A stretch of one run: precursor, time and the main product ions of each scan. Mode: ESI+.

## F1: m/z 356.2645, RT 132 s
m/z | abundance
57.0706 | 6
61.9486 | 3
73.0473 | 10
74.0970 | 100
91.0579 | 21
92.0572 | 4
285.0103 | 6
286.0100 | 13

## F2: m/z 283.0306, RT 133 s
m/z | abundance
89.0601 | 61
133.0858 | 10
224.0495 | 12
266.9977 | 14
268.9770 | 100

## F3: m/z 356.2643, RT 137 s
m/z | abundance
57.0149 | 3
57.0706 | 6
73.0476 | 14
74.0970 | 100
91.0578 | 19
138.1819 | 3
218.1659 | 10
285.0098 | 5
286.0095 | 10
303.3418 | 4
351.8915 | 3

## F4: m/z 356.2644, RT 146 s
m/z | abundance
73.0476 | 11
74.0971 | 100
91.0579 | 28
93.9691 | 4
216.8223 | 20
216.8479 | 9
285.0095 | 8
286.0097 | 14
303.3097 | 4
303.3423 | 6

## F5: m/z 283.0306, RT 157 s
m/z | abundance
89.0601 | 35
95.9331 | 10
115.0276 | 10
266.9984 | 18
268.9778 | 100

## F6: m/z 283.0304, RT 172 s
m/z | abundance
89.0605 | 29
102.0508 | 13
113.0821 | 12
216.8306 | 94
266.9996 | 17
268.9778 | 100
271.0789 | 13

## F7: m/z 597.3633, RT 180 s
m/z | abundance
53.9603 | 3
57.0706 | 4
62.9730 | 3
74.0971 | 100
82.9349 | 3
89.0600 | 3
204.8058 | 3
216.7962 | 11
216.8227 | 9
278.3469 | 3
311.8380 | 3
371.2287 | 10
444.3135 | 13

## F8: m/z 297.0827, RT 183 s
m/z | abundance
73.0473 | 16
91.0578 | 29
224.0772 | 19
266.9991 | 36
283.0294 | 100

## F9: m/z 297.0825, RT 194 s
m/z | abundance
73.0473 | 34
91.0578 | 25
236.1710 | 13
266.9992 | 47
283.0301 | 100

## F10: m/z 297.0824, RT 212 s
m/z | abundance
73.0475 | 20
91.0579 | 20
95.0477 | 10
266.9991 | 33
283.0304 | 100

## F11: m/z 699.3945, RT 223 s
m/z | abundance
54.8931 | 2
57.0705 | 4
74.0970 | 100
93.0559 | 3
103.0392 | 4
133.0861 | 4
137.9575 | 3
216.9304 | 15
216.9566 | 6
303.3239 | 7
350.8088 | 3
385.9085 | 3
453.9949 | 3
473.2576 | 5
502.1324 | 3
546.3428 | 12
546.4293 | 3

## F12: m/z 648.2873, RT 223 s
m/z | abundance
66.0507 | 7
90.0667 | 6
157.9339 | 6
217.0381 | 36
242.2441 | 7
296.9142 | 6
303.3194 | 11
310.2149 | 6
350.2952 | 6
401.0463 | 6
437.2368 | 8
495.2410 | 100

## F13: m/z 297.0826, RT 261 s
m/z | abundance
73.0473 | 25
91.0579 | 31
191.2435 | 11
266.9996 | 31
283.0294 | 100

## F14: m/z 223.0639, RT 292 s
m/z | abundance
73.0473 | 16
86.0228 | 14
123.0803 | 30
176.9817 | 27
199.9971 | 22
207.0336 | 19
209.0120 | 24
217.1333 | 100
223.0641 | 54

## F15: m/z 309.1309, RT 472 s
m/z | abundance
59.0496 | 7
70.0958 | 6
167.1899 | 6
309.1303 | 100

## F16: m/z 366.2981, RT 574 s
m/z | abundance
74.0969 | 10
81.0705 | 4
88.0031 | 3
100.1187 | 3
109.1011 | 6
197.9357 | 3
218.8649 | 11
303.3237 | 3
322.8662 | 4
366.2975 | 100

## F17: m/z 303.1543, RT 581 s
m/z | abundance
51.4629 | 4
62.4678 | 6
89.8049 | 4
109.8311 | 4
114.7568 | 5
174.3867 | 4
191.0296 | 34
219.3212 | 16
303.1545 | 100

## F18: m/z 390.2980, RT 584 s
m/z | abundance
74.0970 | 19
81.9952 | 4
82.8820 | 4
216.9059 | 26
303.3197 | 8
352.9081 | 4
390.2991 | 100

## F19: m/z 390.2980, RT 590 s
m/z | abundance
74.0970 | 27
93.9502 | 6
149.9523 | 6
222.8509 | 15
390.2996 | 100

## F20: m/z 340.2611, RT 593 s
m/z | abundance
57.0707 | 15
74.0970 | 100
98.9845 | 44
109.0298 | 4
162.1942 | 4
183.9522 | 5
220.2030 | 7
220.2252 | 12

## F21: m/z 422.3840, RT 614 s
m/z | abundance
57.0706 | 9
74.0970 | 100
83.9530 | 6
90.9771 | 8
138.9716 | 6
211.8853 | 7
213.8520 | 6
315.1903 | 7

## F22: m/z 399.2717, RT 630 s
m/z | abundance
57.0708 | 20
74.0971 | 55
217.8396 | 100
303.3291 | 23
315.1572 | 51
343.6806 | 18

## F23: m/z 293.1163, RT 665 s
m/z | abundance
57.0706 | 13
57.0734 | 2
74.0970 | 100
102.9858 | 2

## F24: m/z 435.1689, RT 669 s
m/z | abundance
57.0706 | 11
74.0970 | 100
75.1004 | 5
156.0437 | 2
217.2123 | 13
303.3127 | 3
303.3470 | 2
384.3878 | 2

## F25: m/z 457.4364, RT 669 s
m/z | abundance
55.2318 | 5
71.7607 | 5
74.0970 | 100
104.5525 | 5
123.5765 | 6

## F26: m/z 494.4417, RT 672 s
m/z | abundance
56.3611 | 3
57.0706 | 11
58.4692 | 2
68.7229 | 3
70.4858 | 2
74.0970 | 100
75.3461 | 3
78.1749 | 2
79.3893 | 3
103.7358 | 3
218.7481 | 10

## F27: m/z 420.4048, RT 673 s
m/z | abundance
53.9514 | 5
57.0706 | 16
69.9447 | 5
74.0970 | 100
97.8980 | 6
149.0226 | 8
218.1513 | 19
303.3221 | 6

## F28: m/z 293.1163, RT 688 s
m/z | abundance
57.0705 | 11
63.9960 | 2
74.0970 | 100
160.8851 | 2

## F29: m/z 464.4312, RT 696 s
m/z | abundance
57.0706 | 11
74.0970 | 100
121.1242 | 5
188.2355 | 5
303.3174 | 6

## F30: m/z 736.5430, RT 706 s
m/z | abundance
57.0706 | 12
74.0970 | 100
383.1406 | 4
439.2027 | 6
495.2659 | 11
551.3284 | 6
607.3915 | 3

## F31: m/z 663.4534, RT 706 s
m/z | abundance
57.0706 | 23
88.9181 | 4
142.0542 | 4
203.7756 | 4
232.0353 | 4
327.0793 | 36
383.1403 | 47
439.2043 | 57
495.2657 | 100
551.3295 | 33
607.3892 | 9

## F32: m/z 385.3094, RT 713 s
m/z | abundance
57.0707 | 5
57.9965 | 7
74.0970 | 100
303.3281 | 16

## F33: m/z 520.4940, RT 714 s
m/z | abundance
57.0707 | 5
74.0970 | 100
105.8959 | 6
218.2698 | 12
263.0940 | 6
303.3235 | 7
371.0262 | 6

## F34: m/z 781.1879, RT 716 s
m/z | abundance
72.9949 | 4
73.0370 | 4
97.9178 | 5
129.9881 | 20
152.9882 | 4
216.7709 | 21
265.9633 | 11
303.3157 | 8
355.2615 | 5
465.1523 | 4
653.4713 | 4
781.1882 | 100

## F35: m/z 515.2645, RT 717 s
m/z | abundance
65.9280 | 3
74.0970 | 3
142.9388 | 15
224.1485 | 5
365.7305 | 3
395.3112 | 6
515.2623 | 100

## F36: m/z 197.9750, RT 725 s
m/z | abundance
62.9824 | 100
69.0843 | 6
85.9980 | 17
90.9768 | 7
106.9555 | 5
129.9876 | 86
142.1592 | 27
192.2291 | 6

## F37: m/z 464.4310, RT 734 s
m/z | abundance
57.0706 | 9
74.0970 | 100
247.2463 | 6
303.3442 | 10

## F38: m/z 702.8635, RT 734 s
m/z | abundance
74.0975 | 4
77.8744 | 4
90.9771 | 79
158.9642 | 65
216.8125 | 25
226.9513 | 100

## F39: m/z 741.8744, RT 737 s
m/z | abundance
62.9826 | 12
74.0971 | 7
85.9986 | 5
90.9772 | 60
129.9877 | 100
136.9202 | 6
158.9638 | 50
165.8244 | 5
197.9748 | 18
201.0834 | 6
226.9516 | 68
265.9624 | 77
303.3283 | 8
594.5185 | 5

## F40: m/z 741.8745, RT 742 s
m/z | abundance
62.9823 | 10
74.0969 | 7
90.9772 | 72
129.9877 | 77
158.9638 | 45
197.9754 | 24
225.8418 | 5
226.9517 | 69
265.9621 | 100
303.3329 | 9
311.1010 | 5

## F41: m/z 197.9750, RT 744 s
m/z | abundance
62.9824 | 100
85.9982 | 12
90.9771 | 9
129.9877 | 74
142.1588 | 20
178.1161 | 3

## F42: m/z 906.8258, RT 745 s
m/z | abundance
74.0967 | 7
86.8823 | 5
90.9771 | 44
110.9314 | 5
158.9644 | 47
167.0348 | 6
210.0484 | 6
226.9516 | 100
303.3422 | 8
362.9264 | 23
430.9126 | 6

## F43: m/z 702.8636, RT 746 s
m/z | abundance
90.9772 | 56
129.9879 | 2
158.9643 | 55
226.9514 | 100
303.3358 | 7
362.9269 | 7

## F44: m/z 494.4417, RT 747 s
m/z | abundance
57.0706 | 8
74.0970 | 100
303.3255 | 12
401.0955 | 7

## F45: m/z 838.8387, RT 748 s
m/z | abundance
90.9772 | 57
158.9644 | 50
219.0258 | 12
226.9261 | 6
226.9514 | 100
235.1542 | 4
294.9384 | 5
362.9267 | 19
430.9136 | 5
456.7148 | 4

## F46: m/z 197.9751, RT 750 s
m/z | abundance
62.9824 | 100
66.0567 | 3
85.9983 | 9
90.9771 | 11
129.9877 | 73
142.1594 | 20
160.1970 | 3
184.1965 | 3

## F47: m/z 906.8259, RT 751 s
m/z | abundance
90.9771 | 38
158.9643 | 58
203.2163 | 6
217.7727 | 24
226.9515 | 100
303.3336 | 8
362.9260 | 23
378.9284 | 5
430.9117 | 11
515.0121 | 4

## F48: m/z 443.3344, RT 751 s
m/z | abundance
85.8910 | 4
185.0292 | 12
212.8990 | 5
303.3091 | 9
303.3484 | 12
443.3361 | 100

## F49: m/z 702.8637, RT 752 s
m/z | abundance
89.0600 | 3
90.9771 | 67
158.9641 | 52
226.9515 | 100
294.9371 | 2
303.3242 | 5
309.0851 | 2
362.9272 | 4
499.2499 | 2
509.8394 | 2

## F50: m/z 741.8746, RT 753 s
m/z | abundance
62.9823 | 18
90.9771 | 68
129.9876 | 97
158.9640 | 53
181.9569 | 4
197.9749 | 25
198.9562 | 4
226.9515 | 79
265.9623 | 100
303.3242 | 7
362.9254 | 5
683.1170 | 5

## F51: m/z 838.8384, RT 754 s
m/z | abundance
90.9771 | 45
97.0685 | 3
129.9874 | 4
158.9642 | 50
226.9514 | 100
230.7739 | 3
246.7955 | 3
294.9401 | 4
303.3236 | 5
362.9271 | 22
430.9148 | 5

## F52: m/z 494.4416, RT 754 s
m/z | abundance
57.0707 | 9
74.0971 | 100
219.1206 | 13
219.1466 | 20

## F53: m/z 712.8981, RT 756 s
m/z | abundance
62.9823 | 11
74.0968 | 10
90.9771 | 39
93.9449 | 5
129.9875 | 100
158.9642 | 14
197.9746 | 20
224.1442 | 6
226.9518 | 21
236.9854 | 13
242.9855 | 6
265.9618 | 47
304.9734 | 22
363.1524 | 6

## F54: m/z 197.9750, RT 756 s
m/z | abundance
62.9824 | 100
83.0861 | 4
85.9985 | 13
90.9416 | 3
90.9772 | 13
129.9878 | 75
142.1588 | 20

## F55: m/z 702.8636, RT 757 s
m/z | abundance
90.9771 | 69
158.9643 | 61
226.9516 | 100
294.9387 | 2
303.3157 | 4
303.3492 | 2
362.9267 | 5

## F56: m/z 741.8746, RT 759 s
m/z | abundance
58.8953 | 4
62.9823 | 13
90.9771 | 64
122.9406 | 4
129.9877 | 93
137.8341 | 4
158.9641 | 48
197.9749 | 31
226.9515 | 72
265.9310 | 7
265.9622 | 100
303.3289 | 12
362.9265 | 7

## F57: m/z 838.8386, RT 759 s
m/z | abundance
90.9772 | 38
129.9879 | 2
158.9642 | 45
161.0083 | 2
172.0336 | 2
216.8039 | 14
216.8300 | 5
226.9515 | 100
294.9386 | 6
303.3297 | 6
362.9255 | 21
430.9142 | 6

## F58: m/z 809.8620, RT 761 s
m/z | abundance
60.9899 | 5
62.9824 | 10
75.9068 | 5
90.9772 | 62
103.8959 | 5
129.9879 | 80
158.9640 | 54
197.9755 | 24
224.1380 | 9
226.9516 | 83
265.9627 | 100
337.1743 | 5
401.9330 | 7

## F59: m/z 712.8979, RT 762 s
m/z | abundance
62.9824 | 13
74.0972 | 5
78.8787 | 4
84.0854 | 5
90.9769 | 24
129.9877 | 100
158.9640 | 12
194.2432 | 5
197.9754 | 20
226.9508 | 13
236.9876 | 11
265.9627 | 51
303.3235 | 6
304.9745 | 19
468.8245 | 5

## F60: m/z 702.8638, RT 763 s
m/z | abundance
90.9771 | 63
158.9642 | 57
226.9515 | 100
294.9389 | 2
303.3145 | 4
362.9259 | 6

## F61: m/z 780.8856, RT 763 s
m/z | abundance
90.9770 | 26
129.9875 | 100
152.0362 | 6
158.9639 | 14
197.9755 | 19
224.1224 | 6
224.1437 | 9
226.9521 | 25
227.7575 | 6
236.9860 | 9
265.9626 | 58
304.9725 | 29
392.0511 | 6

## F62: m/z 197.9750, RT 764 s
m/z | abundance
62.9824 | 100
85.9981 | 14
90.9772 | 12
91.1285 | 3
95.9727 | 3
103.9283 | 3
116.1564 | 3
129.9877 | 78
142.1591 | 18

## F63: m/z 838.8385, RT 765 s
m/z | abundance
74.0967 | 3
90.9771 | 51
158.9641 | 44
181.1163 | 2
216.7986 | 9
216.8252 | 9
226.9514 | 100
294.9377 | 4
303.3356 | 5
314.3232 | 2
362.9261 | 19
372.4363 | 2
393.0777 | 2
430.9119 | 7
528.6661 | 2
580.8004 | 2
709.0021 | 2

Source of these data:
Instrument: Q Exactive HF
Method: LC-MS/MS positive mode, Q Exactive HF
Run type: blank
Data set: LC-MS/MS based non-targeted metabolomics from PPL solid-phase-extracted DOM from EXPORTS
